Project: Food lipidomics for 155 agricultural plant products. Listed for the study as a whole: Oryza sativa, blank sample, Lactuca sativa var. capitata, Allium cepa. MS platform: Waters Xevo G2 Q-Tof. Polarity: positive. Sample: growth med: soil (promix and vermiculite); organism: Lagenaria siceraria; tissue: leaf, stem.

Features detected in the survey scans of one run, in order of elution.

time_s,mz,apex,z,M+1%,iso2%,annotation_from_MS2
289,591.4971,2.0e4,1,40,-,
289,800.6216,1.7e4,1,43,17,
289,650.5666,9.2e3,1,35,-,
289,770.5648,6.7e3,1,52,-,
289,313.2730,4.9e3,-,-,-,
289,335.2558,4.1e3,-,-,-,
291,634.5388,7.3e4,1,42,15,
291,812.6144,2.5e4,1,53,-,PC 38:3; C46H86NO8P [M+H]+
291,573.4861,7.5e3,-,-,-,
291,617.5101,5.7e3,1,45,-,
291,337.2719,1.6e3,-,-,-,
294,762.5978,3.8e3,1,35,18,
294,675.5669,2.9e3,-,-,-,
295,779.6323,4.7e3,-,-,-,
295,599.4969,3.8e3,-,-,-,
295,842.5883,3.3e3,1,56,-,
295,610.1849,3.2e3,-,-,-,
297,891.5236,3.5e4,1,67,41,
297,452.3609,4.1e3,-,-,-,
298,790.6280,1.1e4,-,-,-,
298,890.5179,4.8e3,-,-,-,
298,791.6431,3.8e3,-,-,-,
298,869.5583,2.5e3,-,-,-,
299,789.6181,7.6e3,-,-,-,
299,660.5526,3.4e3,-,-,-,
300,706.5940,1.6e3,-,-,-,
301,826.6372,2.0e3,-,-,-,
301,827.6415,1.9e3,-,-,-,
302,429.3728,3.8e3,-,-,-,
302,622.5419,2.0e3,-,-,-,
302,852.6466,1.7e3,-,-,-,
303,830.6693,1.4e4,1,48,23,
305,610.5385,1.5e5,1,43,10,DG 34:2; C37H68O5 [M+NH4]+
305,663.4521,3.6e4,1,47,-,Tris(2;4-di-tert-butylphenyl)phosphate; C42H63O4P [M+H]+
305,772.5835,1.3e4,-,-,-,
305,313.2722,1.1e4,1,22,-,
305,652.5832,9.0e3,-,-,-,
305,680.4784,9.0e3,1,50,-,
305,909.5336,7.7e3,1,62,37,
305,337.2722,6.9e3,1,23,-,
305,615.4937,6.0e3,-,-,-,
305,721.5051,5.2e3,-,-,-,
305,593.5132,5.1e3,-,-,-,
305,624.5564,3.5e3,-,-,-,
305,639.5709,2.1e3,-,-,-,
305,723.5248,2.1e3,-,-,-,
305,631.4663,2.0e3,1,42,-,
307,551.4246,3.7e3,-,-,-,
307,651.5715,2.6e3,-,-,-,
307,611.4673,1.6e3,-,-,-,
308,575.5018,1.4e4,1,46,-,
308,844.6033,4.0e3,-,-,-,
308,925.5293,2.0e3,1,69,28,
309,814.6294,1.5e4,1,46,16,PC 38:2; C46H88NO8P [M+H]+
309,636.5553,1.2e4,1,44,-,
309,768.6109,1.8e3,-,-,-,
311,885.5507,6.4e4,1,61,20,
311,871.5684,4.6e3,-,-,-,
315,1340.3094,2.5e3,2,132,-,
315,896.4140,1.9e3,-,-,-,
316,893.5399,9.2e5,1,70,37,
316,894.8807,2.8e3,-,-,-,
318,892.5323,1.1e5,-,-,-,
318,570.4417,1.1e4,1,37,-,
318,894.6360,8.0e3,-,-,-,
318,893.3994,6.6e3,-,-,-,
318,798.6050,6.1e3,1,53,13,
318,891.5261,5.5e3,-,-,-,
319,844.6831,9.1e4,1,52,13,C48H93NO10 [M+H]+
319,682.6318,7.0e3,1,41,-,
319,908.5201,5.2e3,-,-,-,
319,937.5332,5.2e3,1,75,38,
321,806.6604,3.0e3,-,-,-,
321,586.5372,2.4e3,-,-,-,
321,663.5744,2.2e3,-,-,-,
321,788.6083,2.1e3,1,34,-,
323,552.4298,4.1e4,1,50,11,
323,852.6686,1.8e4,1,59,-,
323,951.5925,5.0e3,1,92,56,
323,870.6192,3.4e3,-,-,-,
323,756.5505,2.7e3,1,54,-,
323,734.6241,1.6e3,1,38,-,
325,612.5541,1.3e4,1,34,6,
325,828.6876,8.2e3,1,27,-,
325,840.6457,3.1e3,-,-,-,
325,786.5962,3.1e3,1,52,-,PC 36:2; C44H84NO8P [M+H]+
328,826.6774,1.1e4,1,50,-,
328,668.6141,3.0e3,1,50,-,
329,535.4276,2.8e4,1,37,9,
329,749.6208,1.3e4,1,50,-,
329,545.5071,1.0e4,-,-,-,
329,784.6564,7.3e3,1,63,-,
329,758.5659,4.2e3,-,-,-,
329,841.6569,3.0e3,-,-,-,
331,858.6988,2.6e4,1,51,17,C49H95NO10 [M+H]+
331,812.6131,6.2e3,1,45,-,
331,814.6289,3.6e3,-,-,-,
331,780.5503,2.4e3,1,30,-,
331,562.4868,2.0e3,-,-,-,
331,696.6530,1.8e3,-,-,-,
333,800.6121,5.9e4,1,49,15,PE 40:2; C45H86NO8P [M+H]+
333,638.5687,3.5e4,1,42,-,DG 36:2; C39H72O5 [M+NH4]+
333,852.6672,2.1e4,1,49,-,
333,952.5886,1.9e3,-,-,-,
335,893.5361,1.5e5,1,74,41,
337,892.5269,1.1e4,-,-,-,
337,664.5837,4.3e3,-,-,-,
337,551.4228,4.2e3,-,-,-,
340,854.6797,1.1e5,1,62,19,C53H92NO7+
340,563.5019,4.7e3,-,-,-,
340,829.6629,2.7e3,-,-,-,
340,593.5932,2.4e3,-,-,-,
340,866.6751,1.7e3,-,-,-,
340,757.5464,1.6e3,-,-,-,
341,1044.7646,9.6e3,1,65,-,
343,682.6294,9.6e4,1,49,12,C42H83NO5 [M+H]+
343,690.5972,4.1e4,1,50,10,DG 40:4; C43H76O5 [M+NH4]+
343,732.6393,4.1e3,-,-,-,
343,915.5548,2.7e3,1,60,17,
343,673.5694,2.1e3,-,-,-,
343,995.7708,1.7e3,1,54,-,
344,978.7425,2.6e3,1,74,-,
346,710.6578,7.4e3,1,41,-,
346,894.6949,2.0e3,1,75,-,
346,784.5744,1.6e3,-,-,-,
347,872.7106,9.5e4,1,59,18,C50H97NO10 [M+H]+
347,826.6254,3.9e4,1,50,-,PE 42:3; C47H88NO8P [M+H]+
347,782.5628,1.7e3,-,-,-,
349,1046.7644,1.8e4,1,61,-,
349,814.6262,1.1e4,1,45,-,
349,869.5510,5.7e3,1,73,-,
349,614.5692,5.6e3,-,-,-,
349,887.5611,5.2e3,-,-,-,
349,843.6654,3.6e3,-,-,-,
349,1051.7146,2.1e3,-,-,-,
351,716.6117,3.2e3,-,-,-,
353,830.6809,2.4e4,-,-,-,C51H88O7 [M+NH4]+
353,1052.7688,1.3e4,1,60,19,
353,684.6468,9.0e3,1,44,-,
353,654.6349,2.1e3,-,-,-,
354,869.6820,2.7e3,-,-,-,
355,517.2930,4.6e3,1,33,-,
357,856.6971,8.5e4,1,60,19,C53H94NO7+
357,798.6347,1.4e4,1,52,18,
357,839.6715,1.6e3,-,-,-,
359,1046.7775,1.8e4,1,67,20,
359,894.5532,2.3e3,1,45,-,
361,840.6472,4.3e3,-,-,-,
361,1072.7941,3.5e3,-,-,-,
361,516.5119,2.2e3,-,-,-,
361,819.6912,1.8e3,-,-,-,
363,828.6429,9.0e4,1,55,-,PE 42:2; C47H90NO8P [M+H]+
363,830.6698,4.3e4,1,42,-,
363,782.6401,1.7e4,1,52,24,
363,747.6035,1.5e4,1,56,14,
363,818.6769,4.5e3,-,-,-,
363,692.6053,3.5e3,-,-,-,
363,823.6629,3.3e3,-,-,-,
363,825.6821,2.2e3,-,-,-,
363,810.6727,1.8e3,-,-,-,
367,871.5680,1.2e6,1,59,18,
367,871.8949,3.5e3,-,-,-,
367,593.2783,2.0e3,-,-,-,
369,669.6543,7.4e3,-,-,-,
369,845.6990,3.1e3,1,25,-,
369,1054.7817,2.5e3,-,-,-,
371,832.6983,8.5e4,1,60,18,C51H90O7 [M+NH4]+
371,1022.7822,2.9e4,1,68,-,
371,718.6302,2.2e4,-,-,-,DG 42:4; C45H80O5 [M+NH4]+
371,401.2896,6.7e3,1,20,-,
371,893.5478,2.5e3,-,-,-,
371,720.6315,2.3e3,-,-,-,
371,397.3810,2.2e3,-,-,-,
371,815.6786,1.8e3,-,-,-,
373,569.4329,1.3e4,1,33,5,
373,1048.8013,1.2e4,1,78,7,
373,568.4233,5.3e3,-,-,-,
373,680.6473,4.3e3,-,-,-,
373,165.1275,2.8e3,-,-,-,
373,688.4892,2.2e3,1,47,-,
375,870.6982,4.2e3,1,58,-,
377,854.6635,1.0e4,1,59,16,
377,1074.7991,6.1e3,-,-,-,
377,1076.8149,1.9e3,-,-,-,
378,842.6635,1.2e4,1,47,23,PE 43:2; C48H92NO8P [M+H]+
378,858.7172,8.4e3,1,60,-,
378,642.6033,5.3e3,-,-,-,
378,692.6222,1.7e3,-,-,-,
379,744.6519,2.2e3,1,62,-,
381,1030.7923,7.0e3,1,69,-,
381,1460.9672,2.0e3,1,128,-,
381,712.6829,1.7e3,-,-,-,
382,682.6681,1.7e3,-,-,-,
383,648.6061,1.5e4,1,48,-,
383,613.5739,1.9e3,1,39,-,
385,739.4757,2.9e3,1,41,-,
385,747.6066,2.8e3,1,43,26,
385,737.4818,2.8e3,-,-,-,
386,1024.8031,1.1e4,1,65,-,C59H110NO12+
387,1029.7686,1.6e3,-,-,-,
388,553.4391,4.3e4,1,36,11,
388,552.4318,1.4e4,-,-,-,
388,696.6460,2.3e3,-,-,-,
393,856.6779,2.3e4,1,56,-,PE 44:2; C49H94NO8P [M+H]+
393,858.7003,5.7e3,-,-,-,
393,829.7075,2.1e3,-,-,-,
394,1050.8371,2.2e3,-,-,-,
396,517.4967,6.4e3,1,33,-,
396,547.5071,4.3e3,1,43,-,
396,873.5841,2.7e3,-,-,-,
396,1051.8190,1.8e3,1,37,-,
397,746.6647,1.5e4,1,53,-,C47H88NO5+
397,696.6874,4.5e3,-,-,-,
397,788.7055,1.7e3,-,-,-,
398,1032.8080,1.6e3,1,51,25,
399,860.7345,1.1e4,1,56,20,
399,1462.9775,3.4e3,1,85,-,
399,782.6427,2.9e3,-,-,-,
400,552.5356,1.9e3,-,-,-,
400,893.5363,2.1e3,-,-,-,
403,536.5118,3.3e3,-,-,-,
403,912.7492,3.1e3,1,44,-,
404,1102.8380,2.3e3,-,-,-,
405,535.5072,7.8e3,-,-,-,
406,1058.8199,1.6e3,-,-,-,
406,720.6491,2.9e3,1,67,19,
406,670.6312,2.0e3,-,-,-,
406,882.6945,1.7e3,-,-,-,
407,870.6926,3.6e3,-,-,-,
407,391.2842,1.7e3,-,-,-,
409,1052.8345,2.7e3,-,-,-,
410,698.6625,1.8e3,-,-,-,
410,806.5430,1.8e3,-,-,-,
410,681.6304,1.8e3,1,50,-,
411,716.6686,2.8e4,1,53,16,
411,807.5409,3.2e3,1,50,16,
411,749.6253,2.0e3,-,-,-,
412,1464.9932,3.3e3,1,67,52,
415,1465.9950,2.3e3,-,-,-,
415,864.6312,6.2e3,-,-,-,
416,893.5373,3.0e3,1,45,21,
416,865.6348,3.2e3,-,-,-,
416,391.2834,1.7e3,-,-,-,
417,873.5715,1.8e3,-,-,-,
418,688.4835,1.7e3,-,-,-,
419,391.2787,1.6e3,-,-,-,
420,876.7086,1.8e3,1,63,-,
420,519.5121,4.0e3,1,38,-,
421,884.7084,4.9e3,-,-,-,
422,885.7162,2.7e3,-,-,-,
422,425.3803,1.7e3,-,-,-,
423,774.6944,6.9e3,1,59,18,
423,722.6635,7.5e3,1,53,15,
423,580.4621,2.2e3,-,-,-,
424,766.6474,1.7e4,1,64,-,
424,857.5192,5.9e3,1,50,-,
424,855.5205,4.4e3,1,84,-,
425,535.4282,1.1e4,1,47,-,
425,748.6104,4.1e3,1,65,-,
425,864.7103,1.9e3,-,-,-,
425,1010.8150,1.6e3,-,-,-,
426,748.6169,3.5e3,-,-,-,
426,1467.0051,2.1e3,1,73,29,
429,812.6517,8.4e4,1,59,19,
429,854.6903,1.5e4,1,46,10,
429,853.6769,1.2e4,-,-,-,
429,796.6292,7.5e3,-,-,-,
429,698.5852,7.5e3,1,58,15,
429,197.0798,6.1e3,-,-,-,
429,901.5227,4.8e3,1,45,100,
429,840.6866,4.3e3,-,-,-,
429,545.5253,1.9e3,-,-,-,
429,928.7451,1.9e3,1,60,-,
430,768.6617,6.8e3,-,-,-,
430,797.6459,1.9e3,-,-,-,
430,882.6949,1.6e3,-,-,-,
431,859.5351,2.4e3,1,42,-,
431,750.6232,1.6e3,-,-,-,
432,890.7204,1.8e5,1,63,22,
432,931.7483,1.4e4,-,-,-,
432,960.7645,3.6e3,1,64,-,
433,932.7594,1.9e4,1,58,16,
433,918.7505,7.3e3,1,64,22,
433,1006.8038,4.1e3,1,65,20,
433,895.6744,3.9e3,1,55,-,
433,904.7386,3.2e3,1,50,31,
434,1020.8248,1.9e3,-,-,-,
437,594.4763,6.3e3,1,47,-,
437,878.7269,2.0e3,1,52,38,
438,840.7081,3.0e3,1,49,25,
440,563.5374,2.5e3,-,-,-,
442,866.7203,7.2e3,1,58,18,
443,391.2806,2.0e3,-,-,-,
447,962.7783,3.3e3,1,64,-,
447,802.7230,2.0e3,-,-,-,
449,892.7348,3.0e5,1,61,21,TG 54:8; C57H94O6 [M+NH4]+
449,934.7727,2.7e4,1,40,15,
449,933.7620,2.0e4,-,-,-,
449,920.7662,7.3e3,1,63,22,
449,1008.8194,4.9e3,1,45,-,
449,897.6935,4.9e3,1,61,14,
449,907.7519,2.1e3,-,-,-,
450,784.7291,6.3e4,1,58,17,
450,873.5996,5.0e3,1,49,97,
450,750.6963,3.8e3,1,41,-,
450,854.7235,3.4e3,-,-,-,
450,749.6959,2.2e3,-,-,-,
452,893.5375,2.1e3,-,-,-,
453,916.7935,2.6e3,1,67,-,
453,880.7358,2.5e3,1,60,-,
454,842.7206,6.6e3,1,52,16,
454,704.6308,3.7e3,1,40,-,
455,1008.8361,2.7e3,1,67,-,
456,918.7464,2.0e3,1,60,-,
456,690.4988,1.6e3,-,-,-,
457,1181.7773,2.4e3,1,81,21,
457,1179.7743,1.9e3,1,86,-,
458,537.4404,8.9e4,1,37,8,
458,688.4899,1.8e3,1,45,-,
459,536.4343,8.6e4,-,-,-,
459,535.4268,2.0e4,-,-,-,
459,581.4320,1.6e4,1,43,8,
459,553.4372,8.6e3,1,47,-,
459,595.4817,2.5e3,-,-,-,
460,654.6204,1.8e3,1,54,-,
461,868.7341,1.5e5,1,62,20,TG 52:6; C55H94O6 [M+NH4]+
461,910.7741,1.3e4,-,-,-,
461,909.7635,1.1e4,-,-,-,
461,722.7135,1.0e4,1,57,-,
463,894.7502,2.3e5,1,63,22,
465,936.7884,2.0e4,1,48,19,
465,935.7769,1.5e4,-,-,-,
465,922.7821,6.2e3,-,-,-,
465,899.7036,3.6e3,1,55,-,
465,1010.8378,2.7e3,1,80,-,
465,908.7642,2.1e3,-,-,-,
467,857.7416,1.8e3,-,-,-,
469,994.8516,3.2e3,1,70,-,
469,880.7123,3.1e3,-,-,-,
469,881.7198,3.0e3,-,-,-,
470,920.7672,4.7e3,-,-,-,
470,844.7350,3.9e3,1,56,27,
472,766.6448,6.7e5,1,57,18,
472,855.5156,1.9e4,1,53,109,
472,749.6193,1.4e4,1,72,23,
472,808.6889,1.1e4,1,50,-,
472,794.6793,5.4e3,1,60,-,
472,772.6035,3.9e3,1,19,-,
477,884.7607,1.8e3,1,49,-,
479,870.7490,1.2e5,1,60,21,
479,912.7876,1.5e4,1,42,-,
479,911.7771,1.0e4,-,-,-,
479,986.8355,2.5e3,1,76,-,
479,944.8063,1.9e3,-,-,-,
480,966.8126,2.0e3,1,84,36,
481,896.7658,1.1e5,1,63,24,TG 54:6; C57H98O6 [M+NH4]+
481,938.8034,1.3e4,1,57,30,
481,937.7919,8.3e3,-,-,-,
481,924.7933,4.3e3,1,58,27,
481,1013.8548,1.6e3,-,-,-,
483,901.7185,2.7e3,1,70,12,
483,872.5714,2.4e3,-,-,-,
485,852.7901,9.1e3,1,64,15,
486,820.7338,2.3e3,-,-,-,
486,782.7201,1.7e3,1,69,29,
487,922.7816,5.3e3,1,70,-,
487,871.5710,2.1e3,-,-,-,
490,682.6456,5.6e3,1,56,16,
491,808.7345,1.9e3,1,59,19,
491,1022.8843,1.7e3,1,88,-,
491,884.7651,2.1e3,1,56,-,
493,846.7489,2.0e4,1,61,18,TG 50:3; C53H96O6 [M+NH4]+
493,888.7944,4.1e3,1,38,-,
493,887.7778,2.7e3,-,-,-,
495,872.7656,5.9e4,1,62,20,
495,877.7222,2.8e3,1,46,15,
496,914.8061,9.6e3,1,57,15,
496,913.7946,6.6e3,-,-,-,
496,942.8085,1.7e3,-,-,-,
499,898.7820,4.7e4,1,67,25,TG 54:5; C57H100O6 [M+NH4]+
499,940.8225,8.0e3,-,-,-,
499,790.7751,4.4e3,1,66,-,
499,903.7370,2.0e3,-,-,-,
499,1014.8636,1.6e3,1,68,-,
500,939.8126,5.1e3,-,-,-,
500,926.8190,2.7e3,1,68,-,
500,797.7428,1.9e3,1,22,-,
501,941.8290,3.9e3,-,-,-,
501,672.6270,1.8e3,-,-,-,
501,992.8407,1.6e3,1,67,-,
502,796.7358,3.0e3,-,-,-,
503,926.8117,3.5e3,-,-,-,
504,924.7988,5.3e3,1,65,-,
507,822.7508,2.6e3,-,-,-,
507,925.8110,2.3e3,-,-,-,
508,994.8565,4.1e3,1,69,-,
508,391.2841,1.8e3,-,-,-,
508,822.7625,2.7e3,1,55,24,
508,872.5716,1.8e3,-,-,-,
510,891.8228,1.6e3,-,-,-,
